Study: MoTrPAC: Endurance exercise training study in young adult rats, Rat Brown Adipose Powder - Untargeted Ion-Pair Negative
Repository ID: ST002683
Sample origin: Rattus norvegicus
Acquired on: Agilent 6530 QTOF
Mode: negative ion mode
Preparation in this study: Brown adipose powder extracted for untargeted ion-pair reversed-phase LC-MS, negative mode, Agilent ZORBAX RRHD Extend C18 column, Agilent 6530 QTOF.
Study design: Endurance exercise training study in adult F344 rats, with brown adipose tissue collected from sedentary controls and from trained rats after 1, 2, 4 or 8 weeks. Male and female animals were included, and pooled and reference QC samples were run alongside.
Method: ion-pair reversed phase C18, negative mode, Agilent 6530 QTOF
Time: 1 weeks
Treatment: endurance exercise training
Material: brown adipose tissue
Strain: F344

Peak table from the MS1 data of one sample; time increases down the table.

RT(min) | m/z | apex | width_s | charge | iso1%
14.09 | 1169.007 | 3.0e3 | 9 | - | -
14.09 | 1107.011 | 2.7e3 | 8 | - | -
14.09 | 1087.007 | 2.4e3 | 9 | - | -
14.09 | 946.992 | 2.4e3 | 22 | - | -
14.09 | 1017.005 | 2.3e3 | 9 | - | -
14.09 | 954.993 | 2.1e3 | 33 | - | -
14.09 | 990.236 | 2.0e3 | 9 | - | -
14.11 | 1096.995 | 3.3e3 | 31 | - | -
14.11 | 1189.002 | 3.1e3 | 31 | - | -
14.11 | 1085.002 | 3.1e3 | 8 | - | -
14.13 | 512.263 | 4.5e3 | 4 | - | -
14.13 | 980.982 | 4.0e3 | 37 | - | -
14.13 | 990.994 | 2.5e3 | 11 | - | -
14.13 | 972.997 | 2.1e3 | 13 | - | -
14.14 | 449.309 | 3.2e3 | 6 | - | -
14.14 | 1072.996 | 2.9e3 | 29 | - | -
14.14 | 1020.990 | 2.8e3 | 28 | - | -
14.14 | 938.981 | 2.4e3 | 12 | - | -
14.16 | 471.241 | 5.6e3 | 18 | - | -
14.16 | 1122.972 | 4.6e3 | 23 | - | -
14.16 | 1118.999 | 3.4e3 | 34 | - | -
14.16 | 1070.993 | 3.2e3 | 12 | - | -
14.16 | 1050.991 | 3.2e3 | 25 | - | -
14.16 | 1086.996 | 3.1e3 | 28 | - | -
14.16 | 1141.004 | 3.0e3 | 10 | - | -
14.16 | 1082.995 | 3.0e3 | 19 | - | -
14.16 | 1022.993 | 2.8e3 | 26 | - | -
14.16 | 1160.003 | 2.7e3 | 6 | - | -
14.16 | 988.990 | 2.5e3 | 32 | - | -
14.16 | 1176.005 | 2.5e3 | 12 | - | -
14.18 | 996.696 | 1.0e4 | 25 | 1 | 12
14.18 | 132.919 | 4.2e3 | 61 | - | -
14.18 | 1132.991 | 3.4e3 | 10 | 1 | 78
14.18 | 1177.002 | 3.4e3 | 33 | - | -
14.18 | 1163.003 | 3.3e3 | 36 | - | -
14.18 | 1178.999 | 3.2e3 | 31 | - | -
14.18 | 1165.000 | 3.2e3 | 34 | - | -
14.18 | 1074.994 | 3.2e3 | 30 | - | -
14.18 | 1093.000 | 3.1e3 | 35 | - | -
14.18 | 1058.995 | 2.9e3 | 29 | - | -
14.18 | 1030.996 | 2.9e3 | 31 | - | -
14.18 | 1004.996 | 2.7e3 | 34 | - | -
14.18 | 1018.997 | 2.6e3 | 36 | - | -
14.18 | 974.987 | 2.4e3 | 26 | - | -
14.18 | 141.011 | 2.1e3 | 43 | - | -
14.18 | 948.988 | 2.1e3 | 34 | - | -
14.18 | 970.989 | 2.1e3 | 26 | - | -
14.18 | 494.272 | 2.1e3 | 13 | - | -
14.19 | 1166.641 | 7.4e3 | 18 | - | -
14.19 | 316.907 | 7.2e3 | 27 | - | -
14.19 | 1016.252 | 4.6e3 | 7 | 1 | 53
14.19 | 1173.001 | 3.8e3 | 34 | - | -
14.19 | 1092.990 | 3.6e3 | 17 | - | -
14.19 | 1102.994 | 3.4e3 | 26 | - | -
14.19 | 1124.993 | 3.4e3 | 28 | - | -
14.19 | 1181.000 | 3.4e3 | 19 | - | -
14.19 | 1170.999 | 3.4e3 | 33 | - | -
14.19 | 1106.997 | 3.3e3 | 24 | - | -
14.19 | 1052.989 | 3.3e3 | 22 | - | -
14.19 | 1108.994 | 3.3e3 | 35 | - | -
14.19 | 1193.001 | 3.2e3 | 24 | - | -
14.19 | 1152.994 | 3.1e3 | 29 | - | -
14.19 | 1014.990 | 3.1e3 | 30 | - | -
14.19 | 1099.008 | 3.0e3 | 12 | - | -
14.19 | 1054.994 | 3.0e3 | 29 | - | -
14.19 | 996.988 | 2.7e3 | 35 | - | -
14.19 | 1062.993 | 2.7e3 | 23 | - | -
14.19 | 1026.991 | 2.7e3 | 33 | - | -
14.19 | 1190.007 | 2.5e3 | 9 | - | -
14.19 | 990.984 | 2.3e3 | 8 | - | -
14.19 | 960.991 | 2.1e3 | 17 | - | -
14.19 | 978.007 | 2.1e3 | 19 | - | -
14.21 | 979.979 | 9.9e3 | 41 | - | -
14.21 | 1088.990 | 3.7e3 | 32 | 1 | 93
14.21 | 1084.994 | 3.6e3 | 22 | - | -
14.21 | 1146.995 | 3.6e3 | 31 | - | -
14.21 | 1120.994 | 3.4e3 | 32 | - | -
14.21 | 1156.999 | 3.4e3 | 28 | - | -
14.21 | 1144.998 | 3.3e3 | 29 | - | -
14.21 | 1138.996 | 3.3e3 | 23 | - | -
14.21 | 1112.009 | 3.2e3 | 30 | - | -
14.21 | 1048.995 | 3.0e3 | 29 | - | -
14.21 | 694.927 | 3.0e3 | 4 | - | -
14.21 | 1082.019 | 3.0e3 | 14 | - | -
14.21 | 969.998 | 2.9e3 | 40 | - | -
14.21 | 1046.993 | 2.9e3 | 34 | - | -
14.21 | 1102.014 | 2.6e3 | 15 | - | -
14.21 | 978.986 | 2.5e3 | 26 | - | -
14.21 | 1000.995 | 2.5e3 | 36 | - | -
14.21 | 62.985 | 2.2e3 | 11 | - | -
14.22 | 231.933 | 6.8e3 | 38 | - | -
14.22 | 952.997 | 4.8e3 | 22 | 1 | 60
14.22 | 1104.996 | 3.8e3 | 28 | - | -
14.22 | 283.124 | 3.7e3 | 11 | - | -
14.22 | 1114.995 | 3.6e3 | 28 | - | -
14.22 | 1056.004 | 3.5e3 | 42 | - | -
14.22 | 553.277 | 3.5e3 | 5 | - | -
14.22 | 1094.994 | 3.4e3 | 27 | - | -
14.22 | 1126.995 | 3.3e3 | 25 | - | -
14.22 | 1187.001 | 3.3e3 | 29 | - | -
14.22 | 1066.997 | 3.3e3 | 25 | - | -
14.22 | 1137.000 | 3.3e3 | 24 | - | -
14.22 | 1080.992 | 3.2e3 | 27 | - | -
14.22 | 1041.998 | 3.2e3 | 8 | 1 | 90
14.22 | 1078.994 | 3.1e3 | 29 | - | -
14.22 | 1009.999 | 2.9e3 | 39 | 1 | 93
14.22 | 1044.994 | 2.7e3 | 23 | - | -
14.22 | 992.991 | 2.7e3 | 38 | - | -
14.22 | 960.000 | 2.6e3 | 34 | - | -
14.22 | 1006.986 | 2.6e3 | 12 | - | -
14.22 | 986.985 | 2.5e3 | 13 | - | -
14.22 | 1018.011 | 2.5e3 | 19 | - | -
14.22 | 961.996 | 2.2e3 | 37 | - | -
14.22 | 972.983 | 2.2e3 | 19 | - | -
14.22 | 944.991 | 2.0e3 | 20 | - | -
14.24 | 1037.987 | 5.0e3 | 36 | 1 | 67
14.24 | 1182.996 | 3.6e3 | 30 | 1 | 80
14.24 | 1154.999 | 3.5e3 | 28 | - | -
14.24 | 1195.004 | 3.4e3 | 31 | 1 | 98
14.24 | 1060.990 | 3.3e3 | 24 | - | -
14.24 | 1124.000 | 3.2e3 | 35 | - | -
14.24 | 1064.996 | 3.0e3 | 35 | - | -
14.24 | 1166.998 | 3.0e3 | 31 | - | -
14.24 | 1134.015 | 3.0e3 | 17 | - | -
14.24 | 1100.995 | 2.9e3 | 31 | - | -
14.24 | 1008.993 | 2.6e3 | 34 | - | -
14.24 | 1012.989 | 2.5e3 | 23 | - | -
14.24 | 1032.997 | 2.3e3 | 16 | - | -
14.24 | 960.985 | 2.2e3 | 18 | - | -
14.26 | 1028.993 | 3.2e3 | 30 | 1 | 98
14.26 | 1158.996 | 3.2e3 | 26 | - | -
14.26 | 583.257 | 3.1e3 | 4 | - | -
14.26 | 1024.993 | 2.7e3 | 37 | - | -
14.26 | 964.986 | 2.4e3 | 31 | - | -
14.26 | 947.996 | 2.3e3 | 36 | - | -
14.26 | 962.991 | 2.2e3 | 24 | - | -
14.26 | 415.334 | 2.1e3 | 7 | - | -
14.26 | 825.986 | 2.1e3 | 28 | - | -
14.27 | 1129.001 | 3.4e3 | 37 | - | -
14.27 | 1076.992 | 3.4e3 | 32 | - | -
14.27 | 1131.001 | 3.4e3 | 35 | - | -
14.27 | 1112.998 | 3.2e3 | 30 | - | -
14.27 | 1169.000 | 3.2e3 | 30 | 1 | 88
14.27 | 1146.010 | 3.1e3 | 41 | - | -
14.27 | 1088.008 | 3.1e3 | 32 | - | -
14.27 | 1114.015 | 2.9e3 | 24 | - | -
14.27 | 1002.991 | 2.6e3 | 28 | - | -
14.27 | 998.994 | 2.4e3 | 33 | - | -
14.27 | 402.280 | 2.4e3 | 35 | - | -
14.27 | 972.996 | 2.3e3 | 13 | - | -
14.27 | 686.179 | 2.3e3 | 5 | - | -
14.27 | 966.992 | 2.2e3 | 38 | - | -
14.27 | 940.990 | 2.1e3 | 30 | - | -
14.29 | 434.268 | 5.9e3 | 6 | - | -
14.29 | 992.256 | 4.8e3 | 6 | 1 | 48
14.29 | 1038.988 | 3.9e3 | 31 | - | -
14.29 | 1133.002 | 3.6e3 | 34 | - | -
14.29 | 1175.003 | 3.5e3 | 34 | 1 | 98
14.29 | 1104.006 | 3.3e3 | 38 | - | -
14.29 | 1052.003 | 3.2e3 | 37 | 1 | 93
14.29 | 1110.998 | 3.2e3 | 33 | - | -
14.29 | 1168.012 | 3.2e3 | 42 | - | -
14.29 | 1094.008 | 3.2e3 | 37 | - | -
14.29 | 1126.009 | 3.1e3 | 45 | - | -
14.29 | 1190.018 | 3.1e3 | 14 | - | -
14.29 | 1032.987 | 3.1e3 | 27 | 1 | 102
14.29 | 1190.999 | 3.1e3 | 33 | - | -
14.29 | 1198.011 | 3.1e3 | 27 | - | -
14.29 | 1036.007 | 3.0e3 | 41 | - | -
14.29 | 516.233 | 3.0e3 | 6 | - | -
14.29 | 991.993 | 2.8e3 | 39 | - | -
14.29 | 984.982 | 2.7e3 | 31 | - | -
14.29 | 1000.001 | 2.6e3 | 41 | - | -
14.29 | 927.987 | 2.6e3 | 21 | - | -
14.29 | 990.994 | 2.6e3 | 13 | - | -
14.29 | 352.228 | 2.4e3 | 20 | - | -
14.31 | 1148.999 | 3.8e3 | 28 | - | -
14.31 | 1151.001 | 3.7e3 | 36 | 1 | 82
14.31 | 494.262 | 3.6e3 | 7 | - | -
14.31 | 1060.004 | 3.4e3 | 37 | - | -
14.31 | 1144.010 | 3.3e3 | 32 | - | -
14.31 | 1140.996 | 3.3e3 | 28 | - | -
14.31 | 1065.998 | 3.2e3 | 11 | - | -
14.31 | 1096.008 | 3.1e3 | 41 | - | -
14.31 | 1106.007 | 3.0e3 | 34 | - | -
14.31 | 1022.001 | 2.9e3 | 39 | - | -
14.31 | 931.988 | 2.4e3 | 30 | 1 | 81
14.32 | 983.964 | 5.7e3 | 41 | - | -
14.32 | 266.201 | 4.9e3 | 5 | - | -
14.32 | 484.256 | 4.0e3 | 32 | 1 | 47
14.32 | 329.193 | 3.5e3 | 5 | - | -
14.32 | 1178.011 | 3.3e3 | 45 | - | -
14.32 | 1050.004 | 3.2e3 | 35 | - | -
14.32 | 1044.007 | 3.1e3 | 41 | - | -
14.32 | 1098.997 | 3.0e3 | 23 | 1 | 102
14.32 | 1056.994 | 2.9e3 | 31 | 1 | 102
14.32 | 1040.995 | 2.9e3 | 40 | - | -
14.32 | 1188.013 | 2.8e3 | 40 | - | -
14.32 | 972.001 | 2.5e3 | 37 | - | -
14.32 | 919.995 | 2.5e3 | 38 | - | -
14.32 | 468.264 | 2.5e3 | 27 | - | -
14.32 | 955.996 | 2.3e3 | 38 | 1 | 94
14.32 | 910.973 | 2.2e3 | 28 | 1 | 85
14.34 | 972.232 | 4.2e3 | 9 | 1 | 46
14.34 | 527.294 | 3.7e3 | 5 | - | -
14.34 | 1134.005 | 3.5e3 | 25 | - | -
14.34 | 1160.996 | 3.4e3 | 28 | 1 | 94
14.34 | 1048.003 | 3.4e3 | 38 | - | -
14.34 | 1172.013 | 3.3e3 | 39 | - | -
14.34 | 1182.014 | 3.3e3 | 29 | - | -
14.34 | 1132.011 | 3.2e3 | 37 | - | -
14.34 | 1061.997 | 3.2e3 | 27 | - | -
14.34 | 1122.008 | 3.2e3 | 39 | - | -
14.34 | 1156.009 | 3.1e3 | 40 | - | -
14.34 | 1023.997 | 3.1e3 | 39 | - | -
14.34 | 989.995 | 3.0e3 | 26 | - | -
14.34 | 1001.998 | 3.0e3 | 37 | - | -
14.34 | 998.001 | 2.8e3 | 34 | - | -
14.34 | 1192.017 | 2.8e3 | 28 | - | -
14.34 | 986.002 | 2.6e3 | 29 | - | -
14.34 | 965.998 | 2.5e3 | 36 | - | -
14.34 | 938.989 | 2.4e3 | 11 | 1 | 90
14.34 | 968.986 | 2.2e3 | 13 | - | -
14.34 | 949.991 | 2.1e3 | 33 | 1 | 87
14.34 | 935.997 | 2.1e3 | 41 | - | -
14.34 | 913.990 | 2.0e3 | 25 | 1 | 85
14.34 | 909.993 | 2.0e3 | 39 | - | -
14.36 | 572.287 | 5.2e3 | 34 | 1 | 53
14.36 | 744.922 | 4.2e3 | 5 | - | -
14.36 | 1180.010 | 3.6e3 | 34 | - | -
14.36 | 1164.009 | 3.5e3 | 33 | - | -
14.36 | 1166.008 | 3.4e3 | 40 | - | -
14.36 | 1084.006 | 3.2e3 | 37 | - | -
14.36 | 1066.004 | 3.2e3 | 37 | - | -
14.36 | 1070.004 | 3.2e3 | 37 | - | -
14.36 | 1108.010 | 3.2e3 | 37 | - | -
14.36 | 1138.008 | 3.2e3 | 45 | - | -
14.36 | 1130.009 | 3.2e3 | 43 | - | -
14.36 | 1148.011 | 3.1e3 | 40 | - | -
14.36 | 1016.002 | 3.0e3 | 30 | - | -
14.36 | 1012.002 | 2.9e3 | 41 | - | -
14.36 | 1006.001 | 2.9e3 | 37 | 1 | 84
14.36 | 975.996 | 2.7e3 | 38 | - | -
14.36 | 930.002 | 2.5e3 | 9 | - | -
14.36 | 967.999 | 2.3e3 | 35 | - | -
14.36 | 992.983 | 2.2e3 | 7 | - | -
14.36 | 964.005 | 2.2e3 | 10 | - | -
14.36 | 922.000 | 2.0e3 | 45 | - | -
14.37 | 774.980 | 4.6e3 | 6 | - | -
14.37 | 1120.008 | 3.6e3 | 42 | - | -
14.37 | 1082.005 | 3.4e3 | 37 | - | -
14.37 | 1086.003 | 3.4e3 | 35 | - | -
14.37 | 1039.997 | 3.3e3 | 36 | - | -
14.37 | 1150.010 | 3.3e3 | 41 | - | -
14.37 | 1003.999 | 3.3e3 | 22 | - | -
14.37 | 1046.002 | 3.2e3 | 35 | - | -
14.37 | 1032.004 | 3.1e3 | 37 | - | -
14.37 | 1142.009 | 3.1e3 | 37 | - | -
14.37 | 1076.010 | 2.9e3 | 29 | - | -
14.37 | 957.996 | 2.6e3 | 32 | - | -
14.37 | 560.258 | 2.6e3 | 9 | - | -
14.37 | 974.000 | 2.4e3 | 37 | - | -
14.37 | 981.989 | 2.4e3 | 32 | - | -
14.37 | 945.994 | 2.3e3 | 36 | - | -
14.37 | 925.999 | 2.2e3 | 42 | - | -
14.37 | 943.994 | 2.2e3 | 31 | - | -
14.37 | 901.992 | 2.2e3 | 35 | - | -
14.39 | 435.084 | 6.4e3 | 4 | - | -
14.39 | 605.031 | 5.9e3 | 4 | - | -
14.39 | 520.058 | 5.9e3 | 4 | - | -
14.39 | 690.006 | 5.0e3 | 4 | - | -
14.39 | 1102.004 | 3.6e3 | 38 | - | -
14.39 | 544.259 | 3.5e3 | 38 | - | -
14.39 | 1080.005 | 3.4e3 | 38 | - | -
14.39 | 1174.008 | 3.1e3 | 37 | - | -
14.39 | 995.993 | 3.1e3 | 32 | - | -
14.39 | 1098.003 | 3.1e3 | 39 | - | -
14.39 | 1158.010 | 3.0e3 | 31 | - | -
14.39 | 993.996 | 3.0e3 | 42 | - | -
14.39 | 1017.999 | 2.7e3 | 18 | - | -
14.39 | 538.278 | 2.7e3 | 7 | - | -
14.39 | 307.146 | 2.5e3 | 4 | - | -
14.41 | 1072.006 | 3.6e3 | 40 | - | -
14.41 | 440.141 | 3.6e3 | 6 | - | -
14.41 | 1110.008 | 3.4e3 | 35 | - | -
14.41 | 1018.273 | 2.7e3 | 7 | 1 | 56
14.41 | 1020.003 | 2.7e3 | 31 | - | -
14.41 | 963.993 | 2.5e3 | 29 | - | -
14.41 | 1070.989 | 2.4e3 | 7 | - | -
14.41 | 755.212 | 2.2e3 | 4 | - | -
14.41 | 1010.127 | 2.0e3 | 4 | - | -
14.42 | 567.294 | 4.9e3 | 5 | - | -
14.42 | 309.141 | 4.6e3 | 12 | - | -
14.42 | 1154.011 | 3.3e3 | 28 | - | -
14.42 | 1118.007 | 3.2e3 | 42 | - | -
14.42 | 1027.997 | 3.1e3 | 37 | - | -
14.42 | 1064.002 | 2.9e3 | 39 | - | -
14.42 | 1026.002 | 2.9e3 | 39 | - | -
14.42 | 977.991 | 2.8e3 | 26 | - | -
14.42 | 1008.000 | 2.8e3 | 43 | - | -
14.42 | 942.002 | 2.7e3 | 25 | - | -
14.44 | 503.296 | 9.6e3 | 5 | 1 | 32
14.44 | 948.238 | 8.1e3 | 7 | 1 | 46
14.44 | 1116.007 | 3.5e3 | 38 | - | -
14.44 | 1041.995 | 3.3e3 | 19 | - | -
14.44 | 1136.007 | 3.2e3 | 33 | - | -
14.44 | 1128.008 | 2.9e3 | 37 | - | -
14.44 | 970.218 | 2.5e3 | 8 | 1 | 55
14.44 | 933.991 | 2.4e3 | 32 | - | -
14.44 | 987.988 | 2.4e3 | 8 | - | -
14.44 | 570.309 | 2.1e3 | 24 | - | -
14.46 | 503.362 | 8.2e3 | 5 | 1 | 33
14.46 | 787.220 | 6.9e3 | 7 | 1 | 39
14.46 | 702.245 | 5.7e3 | 8 | 1 | 45
14.46 | 617.271 | 5.6e3 | 6 | - | -
14.46 | 520.268 | 5.1e3 | 6 | - | -
14.46 | 595.289 | 4.9e3 | 7 | 1 | 37
14.46 | 1146.887 | 4.7e3 | 10 | - | -
14.46 | 1042.140 | 4.5e3 | 7 | 1 | 35
14.46 | 1074.005 | 3.9e3 | 35 | - | -
14.47 | 891.965 | 9.1e3 | 11 | 1 | 33
14.47 | 976.942 | 8.2e3 | 9 | - | -
14.47 | 354.211 | 6.8e3 | 8 | - | -
14.47 | 1061.914 | 5.8e3 | 12 | - | -
14.47 | 872.193 | 5.2e3 | 7 | 1 | 45
14.47 | 957.168 | 5.2e3 | 7 | - | -
14.47 | 1127.114 | 4.0e3 | 7 | 1 | 52
14.47 | 1194.013 | 3.7e3 | 37 | - | -
14.47 | 1186.011 | 3.6e3 | 37 | - | -
14.47 | 1092.005 | 3.3e3 | 37 | - | -
14.47 | 1140.008 | 3.2e3 | 45 | - | -
14.47 | 1051.995 | 3.0e3 | 9 | - | -
14.47 | 1190.007 | 2.8e3 | 14 | - | -
14.47 | 1014.000 | 2.7e3 | 31 | - | -
14.47 | 796.490 | 2.2e3 | 6 | - | -
14.49 | 472.323 | 4.6e3 | 5 | - | -
14.49 | 1160.010 | 3.0e3 | 32 | - | -
14.49 | 987.999 | 2.8e3 | 41 | - | -
14.49 | 917.994 | 2.2e3 | 17 | - | -
14.51 | 494.278 | 3.8e3 | 19 | 1 | 47
14.51 | 794.923 | 3.5e3 | 4 | - | -
14.51 | 494.313 | 3.5e3 | 31 | 1 | 43
14.52 | 1078.004 | 2.8e3 | 37 | - | -
14.52 | 1192.004 | 2.4e3 | 14 | - | -
14.52 | 927.986 | 2.3e3 | 14 | - | -
14.52 | 937.992 | 2.2e3 | 25 | - | -
14.54 | 1044.295 | 1.0e4 | 7 | 1 | 47
14.54 | 388.232 | 7.8e3 | 5 | - | -
14.54 | 1066.277 | 3.4e3 | 6 | 1 | 58
14.54 | 291.186 | 2.8e3 | 4 | - | -
14.56 | 564.294 | 8.2e3 | 5 | - | -
14.56 | 389.293 | 5.4e3 | 37 | 1 | 31
14.56 | 280.150 | 5.0e3 | 17 | - | -
14.56 | 809.571 | 4.8e3 | 16 | - | -
14.56 | 295.217 | 2.1e3 | 5 | - | -
14.57 | 581.311 | 4.7e3 | 5 | 1 | 43
14.57 | 974.256 | 4.3e3 | 8 | 1 | 42
14.57 | 489.348 | 4.2e3 | 13 | - | -
14.57 | 283.229 | 3.6e3 | 6 | - | -
14.57 | 1182.006 | 2.3e3 | 10 | - | -
14.57 | 283.253 | 2.2e3 | 25 | - | -
14.59 | 529.313 | 8.0e3 | 5 | - | -
14.59 | 768.207 | 7.0e3 | 5 | - | -
14.59 | 853.182 | 4.7e3 | 5 | - | -
14.59 | 938.156 | 3.7e3 | 6 | - | -
14.59 | 1160.917 | 3.3e3 | 12 | - | -
14.59 | 612.362 | 2.6e3 | 7 | - | -
14.59 | 1111.992 | 2.2e3 | 6 | - | -
14.61 | 592.307 | 3.3e3 | 5 | - | -
14.62 | 505.328 | 8.6e3 | 4 | 1 | 27
14.62 | 518.252 | 6.1e3 | 4 | - | -
14.62 | 227.194 | 5.9e3 | 4 | - | -
14.62 | 328.186 | 3.8e3 | 23 | - | -
14.62 | 1154.002 | 2.6e3 | 10 | - | -
14.62 | 810.571 | 2.5e3 | 14 | - | -
14.62 | 737.413 | 2.3e3 | 4 | - | -
14.62 | 688.202 | 2.2e3 | 4 | - | -
14.64 | 821.005 | 8.8e3 | 6 | - | -
14.64 | 905.980 | 8.1e3 | 6 | 1 | 25
14.64 | 543.350 | 6.3e3 | 6 | - | -
14.64 | 745.442 | 5.9e3 | 4 | - | -
14.64 | 754.498 | 3.9e3 | 5 | - | -
14.64 | 1155.151 | 3.7e3 | 4 | - | -
14.64 | 901.232 | 3.5e3 | 4 | - | -
14.64 | 293.169 | 3.0e3 | 4 | - | -
14.64 | 558.413 | 2.4e3 | 5 | - | -
14.67 | 554.286 | 2.1e3 | 19 | - | -
14.69 | 568.259 | 4.9e3 | 4 | 1 | 41
14.69 | 734.398 | 4.5e3 | 3 | - | -
14.69 | 1075.959 | 4.0e3 | 5 | - | -
14.69 | 578.367 | 2.5e3 | 5 | - | -
14.69 | 732.290 | 2.2e3 | 7 | - | -
14.71 | 555.288 | 2.7e3 | 6 | - | -
14.71 | 281.166 | 2.2e3 | 5 | - | -
14.74 | 644.299 | 3.6e3 | 8 | - | -
14.74 | 955.452 | 2.2e3 | 6 | - | -
14.76 | 959.200 | 1.0e4 | 5 | - | -
14.76 | 701.292 | 6.6e3 | 5 | - | -
14.76 | 1044.176 | 6.3e3 | 5 | - | -
14.76 | 622.299 | 3.6e3 | 5 | - | -
